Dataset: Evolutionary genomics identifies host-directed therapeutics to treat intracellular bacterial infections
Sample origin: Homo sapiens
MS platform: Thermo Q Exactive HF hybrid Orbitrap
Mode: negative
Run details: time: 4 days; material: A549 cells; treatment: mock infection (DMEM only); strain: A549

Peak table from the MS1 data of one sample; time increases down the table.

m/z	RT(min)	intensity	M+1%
834.4761	4.33	2.5e5	-
223.0280	4.34	5.4e5	-
678.4725	4.34	5.8e5	37
1594.0443	4.34	4.5e5	78
742.3056	4.34	4.0e5	-
805.1973	4.34	2.2e5	-
735.4933	4.35	5.3e5	-
333.2797	4.35	1.7e5	-
728.2896	4.36	5.3e5	-
1491.9933	4.36	3.3e5	100
1466.9762	4.36	2.8e5	-
491.3389	4.36	2.0e5	-
546.3843	4.37	4.5e5	43
221.1356	4.37	3.5e5	-
353.2001	4.37	2.0e5	-
965.5385	4.37	9.0e5	59
220.8846	4.37	6.2e5	-
493.3596	4.37	5.5e5	-
220.8915	4.37	4.9e5	-
425.3638	4.37	4.0e5	-
221.1419	4.37	2.6e5	-
819.5215	4.37	2.6e5	-
1596.0649	4.37	2.5e5	-
1570.0478	4.37	2.2e5	-
887.5476	4.38	4.8e5	-
895.5361	4.38	3.2e5	50
669.4514	4.40	3.9e5	-
269.2123	4.40	3.0e5	-
451.3101	4.40	2.7e5	-
331.2660	4.40	1.7e5	-
717.5389	4.40	6.4e5	-
1407.0191	4.40	4.3e5	-
1508.0528	4.40	3.5e5	75
659.5125	4.41	1.6e6	38
1558.0683	4.41	4.9e5	126
590.4201	4.42	7.9e5	27
1433.0335	4.42	5.4e5	109
801.5394	4.42	5.4e5	-
1408.0906	4.42	3.8e5	-
736.5258	4.42	3.1e5	-
